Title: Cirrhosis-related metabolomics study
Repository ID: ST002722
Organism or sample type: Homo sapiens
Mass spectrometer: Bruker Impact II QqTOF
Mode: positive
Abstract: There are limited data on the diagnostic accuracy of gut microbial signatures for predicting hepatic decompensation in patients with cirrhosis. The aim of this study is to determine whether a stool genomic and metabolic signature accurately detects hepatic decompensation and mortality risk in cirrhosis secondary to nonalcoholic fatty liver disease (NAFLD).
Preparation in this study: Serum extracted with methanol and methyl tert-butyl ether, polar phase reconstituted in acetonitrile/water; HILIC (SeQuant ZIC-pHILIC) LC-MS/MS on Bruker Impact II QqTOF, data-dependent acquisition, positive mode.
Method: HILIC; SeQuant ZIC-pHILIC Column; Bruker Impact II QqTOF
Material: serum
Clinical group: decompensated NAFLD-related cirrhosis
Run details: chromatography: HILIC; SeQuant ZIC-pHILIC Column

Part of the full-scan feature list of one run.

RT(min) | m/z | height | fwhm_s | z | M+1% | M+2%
13.67 | 177.007 | 5.3e2 | 8 | - | - | -
13.71 | 159.051 | 5.2e2 | 5 | - | - | -
13.74 | 315.232 | 6.4e2 | 18 | - | - | -
13.74 | 116.986 | 4.2e2 | 4 | - | - | -
13.76 | 228.196 | 5.1e2 | 8 | - | - | -
13.80 | 311.199 | 4.9e2 | 7 | - | - | -
13.83 | 177.008 | 6.3e2 | 5 | - | - | -
13.84 | 175.030 | 5.0e2 | 4 | - | - | -
13.85 | 733.329 | 8.0e2 | 12 | 2 | 58 | -
13.86 | 159.052 | 3.9e2 | 3 | - | - | -
13.90 | 247.211 | 4.2e2 | 4 | - | - | -
13.91 | 158.997 | 5.8e2 | 12 | - | - | -
13.92 | 114.067 | 2.3e3 | 93 | - | - | -
13.92 | 228.197 | 6.0e2 | 4 | - | - | -
13.92 | 81.031 | 4.8e2 | 6 | - | - | -
13.97 | 177.007 | 4.3e2 | 9 | - | - | -
13.98 | 171.078 | 5.3e2 | 8 | - | - | -
14.02 | 289.047 | 4.6e2 | 8 | - | - | -
14.03 | 125.072 | 7.9e2 | 34 | - | - | -
14.13 | 733.333 | 6.1e2 | 8 | - | - | -
14.13 | 143.055 | 5.3e2 | 11 | - | - | -
14.14 | 116.071 | 5.3e2 | 7 | - | - | -
14.15 | 175.028 | 7.7e2 | 35 | - | - | -
14.15 | 108.055 | 6.4e2 | 5 | - | - | -
14.15 | 171.077 | 3.9e2 | 4 | - | - | -
14.17 | 159.050 | 5.1e2 | 8 | - | - | -
14.18 | 206.102 | 8.3e2 | 20 | - | - | -
14.19 | 315.232 | 7.4e2 | 4 | - | - | -
14.21 | 83.021 | 2.3e3 | 64 | - | - | -
14.25 | 260.197 | 9.5e2 | 20 | - | - | -
14.29 | 247.209 | 5.2e2 | 3 | - | - | -
14.30 | 224.113 | 1.6e3 | 22 | - | - | -
14.30 | 116.071 | 7.1e2 | 10 | - | - | -
14.33 | 102.128 | 5.9e2 | 12 | - | - | -
14.34 | 315.231 | 6.7e2 | 10 | - | - | -
14.34 | 81.031 | 5.3e2 | 12 | - | - | -
14.36 | 311.202 | 7.1e2 | 16 | - | - | -
14.36 | 217.037 | 5.2e2 | 9 | - | - | -
14.36 | 225.133 | 4.4e2 | 5 | - | - | -
14.45 | 733.833 | 4.5e2 | 13 | - | - | -
14.49 | 225.132 | 5.0e2 | 6 | - | - | -
14.52 | 158.997 | 7.7e2 | 38 | - | - | -
14.52 | 246.178 | 5.0e2 | 9 | - | - | -
14.54 | 116.071 | 6.7e2 | 9 | - | - | -
14.58 | 217.038 | 5.9e2 | 16 | - | - | -
14.61 | 130.087 | 1.0e3 | 31 | - | - | -
14.62 | 733.330 | 5.6e2 | 8 | - | - | -
14.65 | 315.231 | 7.5e2 | 13 | - | - | -
14.67 | 264.216 | 6.0e2 | 11 | - | - | -
14.68 | 116.987 | 5.2e2 | 5 | - | - | -
14.77 | 205.155 | 3.0e3 | 17 | - | - | -
14.82 | 329.212 | 4.3e2 | 5 | - | - | -
14.82 | 176.147 | 6.3e2 | 15 | - | - | -
14.85 | 146.082 | 6.7e2 | 16 | - | - | -
14.85 | 159.051 | 4.4e2 | 7 | - | - | -
14.88 | 158.997 | 6.5e2 | 38 | - | - | -
14.94 | 264.215 | 4.7e2 | 5 | - | - | -
14.95 | 175.029 | 9.1e2 | 68 | - | - | -
14.98 | 264.217 | 7.3e2 | 4 | - | - | -
15.00 | 311.200 | 6.9e2 | 21 | - | - | -
15.04 | 733.323 | 5.8e2 | 5 | - | - | -
15.04 | 113.107 | 4.2e2 | 2 | - | - | -
15.05 | 157.081 | 6.4e2 | 3 | - | - | -
15.07 | 315.231 | 7.9e2 | 31 | - | - | -
15.11 | 264.217 | 4.6e2 | 16 | - | - | -
15.11 | 119.090 | 4.3e2 | 4 | - | - | -
15.14 | 155.975 | 6.1e2 | 16 | - | - | -
15.14 | 733.333 | 5.2e2 | 9 | - | - | -
15.15 | 111.056 | 4.9e2 | 3 | - | - | -
15.16 | 125.071 | 6.8e2 | 10 | - | - | -
15.16 | 116.986 | 4.7e2 | 7 | - | - | -
15.18 | 81.031 | 4.8e2 | 2 | - | - | -
15.18 | 178.060 | 5.5e2 | 6 | - | - | -
15.29 | 277.013 | 4.9e2 | 3 | - | - | -
15.34 | 130.087 | 1.3e3 | 12 | - | - | -
15.35 | 111.055 | 6.6e2 | 14 | - | - | -
15.37 | 252.132 | 4.4e2 | 4 | - | - | -
15.39 | 116.071 | 5.7e2 | 2 | - | - | -
15.39 | 147.113 | 4.4e2 | 4 | - | - | -
15.39 | 183.111 | 5.6e2 | 8 | - | - | -
15.39 | 116.986 | 4.5e2 | 5 | - | - | -
15.42 | 159.051 | 3.8e2 | 6 | - | - | -
15.46 | 125.071 | 6.3e2 | 5 | - | - | -
15.48 | 158.996 | 5.0e2 | 6 | - | - | -
15.49 | 274.022 | 1.6e3 | 8 | - | - | -
15.49 | 116.071 | 6.4e2 | 24 | - | - | -
15.51 | 487.214 | 2.9e3 | 15 | - | - | -
15.54 | 488.218 | 6.8e2 | 13 | - | - | -
15.56 | 116.986 | 7.5e2 | 14 | - | - | -
15.66 | 310.169 | 9.4e2 | 17 | - | - | -
15.69 | 627.203 | 8.4e2 | 15 | - | - | -
15.69 | 203.151 | 4.0e2 | 6 | - | - | -
15.71 | 189.135 | 1.1e3 | 15 | - | - | -
15.74 | 331.147 | 1.1e3 | 14 | - | - | -
15.75 | 311.200 | 7.7e2 | 42 | - | - | -
15.77 | 125.071 | 4.9e2 | 5 | - | - | -
15.79 | 158.997 | 8.2e2 | 10 | - | - | -
15.80 | 203.149 | 4.5e2 | 5 | - | - | -
15.82 | 173.985 | 4.5e2 | 5 | - | - | -
15.83 | 264.218 | 5.3e2 | 18 | - | - | -
15.83 | 279.154 | 3.6e2 | 3 | - | - | -
15.87 | 277.011 | 4.8e2 | 5 | - | - | -
15.89 | 325.160 | 1.6e3 | 12 | - | - | -
15.90 | 158.997 | 6.3e2 | 52 | - | - | -
15.90 | 217.036 | 5.4e2 | 7 | - | - | -
15.92 | 102.128 | 4.1e2 | 6 | - | - | -
15.94 | 315.232 | 6.9e2 | 23 | - | - | -
15.94 | 110.071 | 5.4e2 | 29 | - | - | -
15.98 | 162.077 | 1.0e3 | 22 | - | - | -
16.01 | 311.199 | 6.7e2 | 7 | - | - | -
16.01 | 180.086 | 5.3e2 | 12 | - | - | -
16.01 | 191.078 | 5.8e2 | 12 | - | - | -
16.05 | 203.150 | 6.5e2 | 20 | - | - | -
16.13 | 358.202 | 8.4e2 | 14 | - | - | -
16.15 | 102.055 | 1.9e3 | 17 | - | - | -
16.15 | 164.075 | 1.1e3 | 20 | - | - | -
16.15 | 101.107 | 7.6e2 | 13 | - | - | -
16.18 | 170.094 | 2.1e3 | 24 | - | - | -
16.18 | 125.071 | 5.1e2 | 14 | - | - | -
16.22 | 623.375 | 6.6e2 | 10 | - | - | -
16.22 | 102.092 | 6.0e2 | 6 | - | - | -
16.22 | 264.217 | 5.4e2 | 7 | - | - | -
16.23 | 294.220 | 8.9e2 | 11 | - | - | -
16.23 | 315.199 | 8.0e2 | 16 | - | - | -
16.27 | 477.270 | 7.4e2 | 16 | - | - | -
16.29 | 311.200 | 7.0e2 | 44 | - | - | -
16.29 | 212.095 | 5.9e2 | 16 | - | - | -
16.34 | 337.172 | 1.9e3 | 25 | - | - | -
16.38 | 277.013 | 6.4e2 | 21 | - | - | -
16.38 | 177.008 | 6.3e2 | 5 | - | - | -
16.38 | 173.987 | 4.3e2 | 7 | - | - | -
16.39 | 246.206 | 1.7e3 | 43 | - | - | -
16.39 | 81.031 | 4.2e2 | 9 | - | - | -
16.42 | 567.932 | 7.8e2 | 18 | - | - | -
16.42 | 279.203 | 7.0e2 | 14 | - | - | -
16.46 | 550.905 | 1.3e3 | 23 | - | - | -
16.46 | 131.086 | 6.0e2 | 4 | - | - | -
16.47 | 116.987 | 7.1e2 | 25 | - | - | -
16.47 | 102.055 | 5.9e2 | 11 | - | - | -
16.52 | 217.039 | 5.9e2 | 9 | - | - | -
16.59 | 177.061 | 5.8e2 | 24 | - | - | -
16.62 | 567.936 | 4.1e2 | 5 | - | - | -
16.64 | 155.080 | 3.0e3 | 21 | - | - | -
16.64 | 435.225 | 7.1e2 | 11 | - | - | -
16.66 | 189.135 | 2.1e3 | 16 | - | - | -
16.69 | 73.065 | 4.3e2 | 9 | - | - | -
16.77 | 161.129 | 9.1e2 | 17 | - | - | -
16.77 | 217.040 | 5.7e2 | 5 | - | - | -
16.82 | 173.985 | 4.9e2 | 7 | - | - | -
16.83 | 158.997 | 6.6e2 | 12 | - | - | -
16.86 | 274.188 | 3.9e2 | 5 | - | - | -
16.88 | 170.092 | 5.0e2 | 4 | - | - | -
16.90 | 155.975 | 1.1e3 | 11 | - | - | -
16.91 | 315.232 | 6.9e2 | 39 | - | - | -
16.92 | 264.216 | 5.4e2 | 10 | - | - | -
16.93 | 277.013 | 6.3e2 | 29 | - | - | -
16.94 | 217.037 | 7.0e2 | 5 | - | - | -
16.94 | 177.008 | 6.4e2 | 7 | - | - | -
16.97 | 116.986 | 6.1e2 | 7 | - | - | -
16.99 | 83.022 | 2.7e3 | 19 | - | - | -
17.00 | 82.026 | 9.3e2 | 10 | - | - | -
17.03 | 292.197 | 1.5e3 | 10 | - | - | -
17.03 | 371.213 | 1.2e3 | 9 | - | - | -
17.09 | 140.068 | 2.3e3 | 11 | - | - | -
17.09 | 130.098 | 1.6e3 | 10 | - | - | -
17.09 | 179.091 | 1.2e3 | 17 | - | - | -
17.09 | 262.983 | 4.1e2 | 20 | - | - | -
17.14 | 404.972 | 2.3e3 | 13 | - | - | -
17.14 | 508.991 | 9.8e2 | 54 | - | - | -
17.14 | 533.080 | 7.2e2 | 10 | - | - | -
17.19 | 814.988 | 2.5e3 | 18 | - | - | -
17.19 | 863.000 | 1.8e3 | 16 | - | - | -
17.19 | 780.996 | 1.6e3 | 12 | - | - | -
17.19 | 465.093 | 1.3e3 | 22 | - | - | -
17.19 | 821.995 | 1.2e3 | 16 | - | - | -
17.19 | 547.096 | 1.2e3 | 19 | - | - | -
17.19 | 698.993 | 1.1e3 | 19 | - | - | -
17.19 | 903.997 | 9.6e2 | 25 | 2 | 85 | -
17.19 | 624.495 | 9.4e2 | 25 | - | - | -
17.19 | 863.503 | 8.0e2 | 19 | - | - | -
17.19 | 177.062 | 5.5e2 | 41 | - | - | -
17.24 | 383.088 | 2.1e3 | 19 | - | - | -
17.24 | 301.085 | 1.4e3 | 16 | - | - | -
17.24 | 584.996 | 1.4e3 | 51 | - | - | -
17.24 | 629.097 | 9.9e2 | 21 | - | - | -
17.29 | 870.006 | 2.8e3 | 51 | 2 | 58 | -
17.29 | 165.014 | 8.7e2 | 45 | - | - | -
17.29 | 943.355 | 7.5e2 | 33 | - | - | -
17.29 | 986.000 | 7.0e2 | 16 | - | - | -
17.34 | 952.009 | 2.1e3 | 48 | 2 | 68 | -
17.34 | 943.341 | 7.9e2 | 33 | - | - | -
17.34 | 625.986 | 6.5e2 | 27 | - | - | -
17.39 | 748.004 | 3.0e3 | 57 | - | - | -
17.39 | 419.992 | 2.3e3 | 57 | 1 | 29 | -
17.39 | 755.011 | 2.1e3 | 42 | - | - | -
17.39 | 631.507 | 1.9e3 | 45 | - | - | -
17.39 | 912.008 | 1.9e3 | 51 | - | - | -
17.39 | 829.507 | 1.6e3 | 51 | - | - | -
17.39 | 673.008 | 1.2e3 | 48 | - | - | -
17.39 | 838.352 | 1.0e3 | 39 | - | - | -
